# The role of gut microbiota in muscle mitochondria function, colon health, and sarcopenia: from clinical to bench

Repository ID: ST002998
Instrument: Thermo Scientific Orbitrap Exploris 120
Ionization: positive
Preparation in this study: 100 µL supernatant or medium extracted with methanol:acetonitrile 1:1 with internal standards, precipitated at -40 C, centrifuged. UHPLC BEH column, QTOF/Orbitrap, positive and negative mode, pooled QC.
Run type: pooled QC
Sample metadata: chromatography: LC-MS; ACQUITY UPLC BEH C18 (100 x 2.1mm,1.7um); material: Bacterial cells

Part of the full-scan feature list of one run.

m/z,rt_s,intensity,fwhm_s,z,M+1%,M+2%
606.7,56,1.9e6,11,-,-,-
852.5,56,1.4e6,7,-,-,-
980.6,57,4.8e6,5,-,-,-
922.6,57,2.4e6,11,-,-,-
923.1,57,2.0e6,13,-,-,-
938.6,57,1.9e6,5,-,-,-
649.4,57,1.7e6,11,-,-,-
621.4,57,1.5e6,9,-,-,-
106.5,57,4.8e5,10,-,-,-
82.3,57,1.5e6,4,-,-,-
120.1,57,8.0e5,6,-,-,-
223.1,57,6.3e5,5,-,-,-
193.2,58,5.7e6,6,-,-,-
91.1,58,3.0e6,3,-,-,-
745.4,58,2.4e6,11,-,-,-
830.4,58,2.0e6,7,-,-,-
761.4,58,2.0e6,7,1,34,-
957.6,58,1.6e6,7,-,-,-
565.2,58,1.6e6,3,-,-,-
118.1,58,1.1e6,6,-,-,-
469.2,59,3.9e6,4,-,-,-
901.1,59,2.8e6,3,-,-,-
785.5,59,5.8e6,18,-,-,-
960.1,59,3.7e6,23,-,-,-
923.6,59,3.4e6,20,-,-,-
151.1,59,2.6e6,3,-,-,-
845.4,59,1.7e6,5,1,66,-
128.1,59,1.3e6,3,-,-,-
945.1,59,1.2e6,8,-,-,-
635.7,59,1.2e6,7,-,-,-
175.1,60,4.3e6,3,-,-,-
227.1,60,1.9e6,11,-,-,-
936.1,60,1.9e6,5,-,-,-
805.4,60,1.5e6,6,-,-,-
110.1,61,2.5e6,5,-,-,-
82.1,61,2.2e6,4,-,-,-
597.7,61,9.0e5,12,-,-,-
434.8,61,4.4e6,10,-,-,-
789.4,61,1.6e6,7,-,-,-
70.1,61,1.3e6,6,-,-,-
269.1,61,1.3e6,9,-,-,-
612.4,61,7.2e5,15,-,-,-
273.1,62,1.8e6,9,-,-,-
891.6,62,1.4e6,10,-,-,-
179.2,63,5.2e6,7,-,-,-
873.5,63,2.7e6,8,1,42,-
786.5,63,1.7e6,25,-,-,-
944.6,63,1.6e6,18,-,-,-
851.5,63,8.7e5,3,-,-,-
87.2,63,7.0e5,3,-,-,-
393.2,63,1.4e6,5,-,-,-
392.7,64,5.5e6,11,-,-,-
435.3,65,1.6e6,5,-,-,-
154.1,65,1.2e6,5,-,-,-
812.5,65,6.3e5,7,-,-,-
75.1,65,6.1e5,15,-,-,-
849.5,65,4.5e5,8,-,-,-
901.1,65,2.1e6,3,-,-,-
659.4,65,1.9e6,11,-,-,-
916.6,65,1.6e6,5,-,-,-
650.4,65,1.4e6,17,-,-,-
967.6,65,1.2e6,6,-,-,-
205.2,65,1.2e6,4,-,-,-
586.7,65,9.1e5,7,-,-,-
694.4,65,8.9e5,5,-,-,-
453.7,65,7.1e5,5,-,-,-
298.2,65,5.6e5,15,-,-,-
981.6,66,5.5e6,25,-,-,-
247.1,66,3.4e6,5,-,-,-
651.1,66,2.3e6,5,-,-,-
923.1,66,2.1e6,6,-,-,-
945.1,66,1.7e6,5,-,-,-
635.7,66,1.6e6,13,-,-,-
621.4,66,1.4e6,10,-,-,-
935.6,66,1.3e6,19,-,-,-
607.4,66,1.2e6,3,-,-,-
888.1,66,1.1e6,11,-,-,-
852.0,66,1.0e6,6,-,-,-
968.1,66,1.0e6,9,-,-,-
808.0,66,9.7e5,3,-,-,-
896.5,66,8.9e5,6,-,-,-
108.1,66,8.8e5,13,-,-,-
931.6,66,7.9e5,3,-,-,-
918.1,66,7.6e5,8,-,-,-
953.6,66,7.2e5,9,-,-,-
799.5,66,7.2e5,11,-,-,-
804.5,66,6.7e5,6,-,-,-
933.4,66,6.4e5,5,-,-,-
886.5,66,6.2e5,7,-,-,-
413.2,66,5.8e5,6,-,-,-
157.1,66,5.8e5,4,-,-,-
137.0,67,1.4e6,5,-,-,-
930.0,67,8.5e5,11,1,48,-
637.1,67,8.4e5,10,-,-,-
929.6,67,7.9e5,10,-,-,-
844.5,67,6.5e5,9,-,-,-
592.7,67,5.4e5,6,-,-,-
256.1,67,5.1e5,4,-,-,-
313.2,67,4.2e6,6,1,23,-
152.1,67,2.9e6,5,1,14,-
167.1,67,2.5e6,4,-,-,-
229.1,67,2.1e6,6,-,-,-
945.6,67,1.8e6,22,-,-,-
636.8,67,1.7e6,11,-,-,-
607.1,67,1.4e6,12,-,-,-
820.5,67,1.2e6,19,-,-,-
910.1,67,1.0e6,12,-,-,-
666.4,67,9.7e5,13,-,-,-
830.0,67,9.7e5,5,-,-,-
641.8,67,9.4e5,15,-,-,-
851.5,67,8.5e5,3,-,-,-
384.2,67,8.0e5,8,-,-,-
930.3,67,7.6e5,8,1,54,-
874.1,67,7.5e5,10,-,-,-
283.1,67,7.2e5,3,-,-,-
951.6,67,6.9e5,3,1,85,-
73.3,67,5.8e5,5,-,-,-
639.8,67,5.6e5,7,-,-,-
90.1,67,5.4e5,11,-,-,-
755.0,67,5.0e5,6,-,-,-
800.0,67,4.7e5,6,-,-,-
305.1,67,4.6e5,5,-,-,-
801.5,67,4.6e5,13,-,-,-
604.4,67,4.4e5,9,-,-,-
119.1,68,1.6e6,3,-,-,-
218.1,68,1.4e6,14,-,-,-
892.1,68,6.6e5,6,-,-,-
275.1,68,6.5e5,9,-,-,-
125.1,68,5.8e5,4,-,-,-
640.8,68,5.3e5,9,-,-,-
625.7,68,4.8e5,6,-,-,-
607.7,68,4.6e5,12,-,-,-
111.1,69,3.3e6,15,1,7,-
234.1,69,1.6e6,5,-,-,-
120.1,69,7.4e5,8,-,-,-
118.1,69,7.2e5,21,-,-,-
150.1,69,2.4e6,7,-,-,-
425.8,69,1.1e6,5,-,-,-
468.3,69,1.0e6,5,-,-,-
368.7,69,9.8e5,9,-,-,-
415.3,69,7.2e5,9,-,-,-
777.0,69,6.3e5,16,-,-,-
334.1,69,6.2e5,7,-,-,-
615.1,69,6.1e5,4,-,-,-
603.1,69,5.8e5,7,-,-,-
99.1,69,4.9e5,7,-,-,-
954.1,69,4.7e5,6,-,-,-
828.5,70,7.0e6,10,1,48,16
424.3,70,4.3e6,12,-,-,-
675.4,70,3.6e6,20,-,-,-
315.1,70,3.2e6,6,1,18,-
456.8,70,2.2e6,9,-,-,-
414.8,70,2.0e6,9,-,-,-
901.1,70,1.7e6,11,-,-,-
673.8,70,1.5e6,11,-,-,-
644.8,70,1.5e6,16,-,-,-
650.8,70,1.4e6,17,-,-,-
666.1,70,1.2e6,15,-,-,-
960.6,70,1.2e6,26,-,-,-
674.1,70,1.1e6,5,-,-,-
627.1,70,9.9e5,10,-,-,-
821.5,70,9.7e5,11,-,-,-
799.0,70,9.5e5,16,-,-,-
967.1,70,9.4e5,6,-,-,-
930.6,70,7.9e5,7,-,-,-
866.5,70,7.4e5,3,-,-,-
655.1,70,7.1e5,9,-,-,-
622.4,70,6.7e5,12,-,-,-
932.1,70,6.0e5,15,-,-,-
73.3,70,5.8e5,4,-,-,-
598.1,70,5.7e5,6,-,-,-
254.1,70,5.6e5,6,-,-,-
341.2,70,5.6e5,8,-,-,-
990.6,70,5.4e5,7,-,-,-
337.1,70,5.2e5,6,-,-,-
655.8,70,5.0e5,12,-,-,-
651.4,71,1.8e6,13,-,-,-
866.1,71,1.0e6,15,-,-,-
951.1,71,8.1e5,11,1,44,-
950.6,71,7.6e5,11,-,-,-
940.6,71,7.2e5,9,-,-,-
924.6,71,6.5e5,5,-,-,-
161.1,71,5.1e5,7,-,-,-
886.5,71,4.8e5,5,-,-,-
615.4,71,4.7e5,9,-,-,-
511.2,71,4.7e5,12,-,-,-
222.0,71,4.6e5,4,-,-,-
640.4,71,4.5e5,9,-,-,-
190.1,71,5.6e6,9,-,-,-
665.8,71,1.4e6,17,1,21,-
675.8,71,1.3e6,5,-,-,-
966.6,71,1.2e6,8,-,-,-
665.1,71,9.7e5,19,-,-,-
958.1,71,8.3e5,5,-,-,-
206.0,71,7.0e5,7,-,-,-
209.1,71,6.6e5,7,-,-,-
478.8,71,6.1e5,15,-,-,-
655.4,71,5.2e5,9,-,-,-
204.1,71,4.6e5,5,-,-,-
377.2,72,4.0e6,11,-,-,-
267.1,72,2.1e6,6,-,-,-
631.8,72,1.2e6,10,-,-,-
738.4,72,1.1e6,10,-,-,-
821.0,72,9.7e5,18,-,-,-
957.6,72,9.3e5,5,-,-,-
244.1,72,7.2e5,9,-,-,-
475.7,72,6.5e5,11,-,-,-
945.3,72,6.5e5,7,-,-,-
980.1,72,5.2e5,12,-,-,-
929.2,72,4.9e5,7,-,-,-
120.1,72,4.7e5,5,-,-,-
75.0,72,4.4e5,17,-,-,-
226.1,73,4.7e6,5,1,13,14
960.2,73,1.0e6,4,-,-,-
197.1,73,5.3e5,14,-,-,-
375.1,73,4.5e5,11,-,-,-
689.8,73,4.5e6,17,-,-,-
377.7,73,1.6e6,8,-,-,-
72.1,73,4.7e5,17,-,-,-
642.4,73,4.6e5,9,-,-,-
641.1,73,4.4e5,3,-,-,-
689.1,74,6.5e6,18,-,-,-
358.3,74,2.3e6,7,1,21,-
378.2,74,1.9e6,9,-,-,-
181.1,74,1.8e6,5,-,-,-
126.1,74,1.4e6,6,-,-,-
646.4,74,1.3e6,11,-,-,-
842.5,74,1.0e6,26,-,-,-
390.7,74,9.9e5,17,-,-,-
319.1,74,9.3e5,3,-,-,-
627.4,74,9.0e5,11,-,-,-
629.7,74,8.0e5,11,-,-,-
973.6,74,7.4e5,15,-,-,-
632.4,74,6.4e5,9,-,-,-
940.1,74,4.9e5,6,-,-,-
89.1,75,3.4e6,4,-,-,-
642.1,75,8.9e5,11,-,-,-
688.4,75,7.3e5,16,-,-,-
376.2,75,6.6e5,11,-,-,-
705.1,75,6.3e5,8,-,-,-
400.2,75,7.9e5,9,-,-,-
680.8,75,6.6e5,15,-,-,-
924.6,75,6.2e5,4,-,-,-
656.4,75,6.1e5,11,-,-,-
939.5,75,5.0e5,6,-,-,-
166.1,76,1.7e6,6,-,-,-
501.8,76,4.7e5,8,-,-,-
690.1,77,2.6e6,12,-,-,-
259.1,77,1.3e6,5,-,-,-
358.3,77,1.1e6,5,-,-,-
501.3,77,7.8e5,10,-,-,-
893.6,77,6.8e5,5,-,-,-
924.6,77,5.4e5,4,-,-,-
671.1,77,4.5e5,3,-,-,-
670.4,77,4.5e5,6,1,54,-
780.5,78,6.0e6,11,1,36,13
956.6,78,5.5e6,9,1,43,-
1002.6,78,5.4e6,27,-,-,-
872.5,78,4.1e6,9,-,-,-
467.8,78,3.9e6,17,-,-,-
233.1,78,3.7e6,5,1,12,-
186.1,78,3.7e6,11,-,-,-
300.1,78,2.6e6,3,-,-,-
665.4,78,1.1e6,17,-,-,-
936.1,78,9.7e5,10,-,-,-
291.1,78,9.5e5,5,-,-,-
688.8,78,9.1e5,12,-,-,-
909.6,78,9.0e5,5,-,-,-
289.1,78,8.7e5,5,-,-,-
973.1,78,8.1e5,9,-,-,-
679.8,78,5.7e5,12,-,-,-
656.8,78,5.0e5,9,-,-,-
995.2,78,4.8e5,6,-,-,-
989.1,78,4.7e5,11,-,-,-
695.1,78,4.6e5,7,-,-,-
316.1,78,4.4e5,3,-,-,-
191.2,79,3.4e6,6,1,14,-
661.1,79,8.4e5,6,-,-,-
127.1,79,6.6e5,4,-,-,-
681.1,79,6.3e5,3,-,-,-
886.5,79,4.3e5,6,-,-,-
261.1,79,2.1e6,6,1,13,-
1011.7,79,4.6e5,16,-,-,-
113.0,80,3.7e6,4,-,-,-
553.3,80,7.0e5,13,-,-,-
1001.6,81,7.0e5,6,-,-,-
257.1,82,2.8e6,5,-,-,-
86.1,82,1.9e6,4,-,-,-
87.0,82,1.5e6,4,-,-,-
155.1,82,1.5e6,5,-,-,-
179.0,82,1.2e6,5,-,-,-
707.1,82,5.1e5,3,-,-,-
169.1,83,3.5e6,4,-,-,-
370.2,83,5.6e5,3,-,-,-
223.1,83,4.5e5,9,-,-,-
694.8,83,4.4e5,7,-,-,-
185.1,84,4.7e6,4,-,-,-
293.2,84,2.1e6,7,1,17,-
332.1,84,1.2e6,4,-,-,-
953.6,84,5.6e5,7,-,-,-
151.1,85,5.2e6,7,-,-,-
916.6,85,2.3e6,9,1,56,-
194.1,85,1.4e6,7,-,-,-
848.6,85,7.6e5,5,-,-,-
874.1,85,7.5e5,5,-,-,-
221.1,85,6.2e5,11,-,-,-
939.6,85,6.1e5,10,-,-,-
924.6,85,5.9e5,3,-,-,-
1007.1,85,4.9e5,4,-,-,-
694.5,85,4.8e5,5,-,-,-
307.1,85,4.5e5,4,-,-,-
1025.2,85,3.5e6,16,-,-,-
1003.6,85,3.1e6,30,-,-,-
1000.6,85,2.5e6,9,1,57,-
1046.7,85,1.9e6,12,1,90,-
1004.2,85,1.6e6,7,-,-,-
824.5,86,4.9e6,9,1,46,-
1024.7,86,3.7e6,16,1,73,14
249.1,86,2.7e6,5,-,-,-
315.1,86,1.9e6,4,-,-,-
982.6,86,1.2e6,5,1,82,-
946.1,86,1.1e6,9,-,-,-
961.6,86,9.4e5,8,-,-,-
979.6,86,9.3e5,13,-,-,-
909.6,86,8.5e5,8,1,58,-
988.6,86,8.0e5,17,-,-,-
241.1,86,7.0e5,4,-,-,-
896.1,86,6.0e5,5,-,-,-
646.4,86,5.8e5,4,-,-,-
895.6,86,5.3e5,5,-,-,-
1012.2,86,5.3e5,5,-,-,-
243.1,87,6.9e6,3,-,-,-
324.1,87,3.1e6,6,1,16,-
295.1,87,2.3e6,5,-,-,-
1047.2,87,2.3e6,13,-,-,-
1068.7,87,1.0e6,6,1,91,-
195.1,87,7.5e5,4,-,-,-
152.1,87,6.2e5,9,-,-,-
648.4,87,5.4e5,9,-,-,-
1003.2,87,5.4e6,17,-,-,-
868.5,87,2.0e6,16,-,-,-
1069.2,87,1.6e6,6,-,-,-
944.6,87,1.5e6,7,-,-,-
1026.2,87,1.4e6,8,-,-,-
967.1,87,1.1e6,7,-,-,-
931.6,87,9.9e5,11,1,40,-
989.6,87,9.0e5,8,-,-,-
908.6,87,8.2e5,5,-,-,-
990.1,87,7.6e5,7,-,-,-
346.1,87,6.8e5,5,-,-,-
865.6,87,6.7e5,7,-,-,-
989.1,87,6.1e5,13,-,-,-
175.0,88,2.1e6,6,-,-,-
273.1,88,6.7e5,7,-,-,-
1090.7,88,4.7e5,9,1,73,-
268.4,88,1.2e6,6,-,-,-
843.0,88,8.6e5,8,-,-,-
1044.6,88,7.9e5,7,-,-,-
641.7,88,7.6e5,7,-,-,-
1048.2,88,5.8e5,13,-,-,-
381.2,88,5.6e5,5,-,-,-
222.1,89,2.9e6,5,-,-,-
267.8,89,1.4e6,3,-,-,-
183.1,90,4.8e6,6,-,-,-
200.1,90,3.4e6,7,-,-,-
272.1,90,1.8e6,7,-,-,-
553.3,90,1.4e6,5,-,-,-
209.2,90,1.0e6,8,-,-,-
886.6,90,7.8e5,11,-,-,-
659.1,90,5.6e5,5,-,-,-
531.8,92,6.6e6,9,-,-,-
489.3,92,5.9e6,10,1,19,-
489.8,92,3.2e6,10,-,-,-
443.8,92,2.8e6,9,-,-,-
177.0,92,1.9e6,11,-,-,-
179.0,92,1.8e6,16,-,-,-
151.1,92,1.8e6,3,-,-,-
301.1,92,1.7e6,5,1,14,-
336.1,92,1.4e6,12,-,-,-
163.1,92,8.1e5,7,-,-,-
444.1,92,7.7e5,19,-,-,-
703.5,92,6.3e5,4,-,-,-
674.1,92,5.8e5,6,-,-,-
74.1,93,6.9e6,31,-,-,-
444.3,93,7.8e5,13,-,-,-
154.1,94,4.8e6,6,-,-,-
215.1,94,1.8e6,9,1,10,-
342.0,94,9.8e5,21,-,-,-
421.8,94,5.5e5,3,-,-,-
143.1,94,4.9e5,5,-,-,-
239.2,95,8.5e5,3,1,17,-
254.1,96,7.8e5,6,-,-,-
195.1,96,5.7e6,3,1,11,-
189.1,98,2.2e6,4,-,-,-
238.1,98,1.0e6,3,-,-,-
713.1,98,4.8e6,13,-,-,-
711.1,98,3.8e6,21,-,-,-
715.1,98,3.8e6,21,-,-,-
338.0,98,2.8e6,21,-,-,-
259.1,98,2.6e6,3,-,-,-
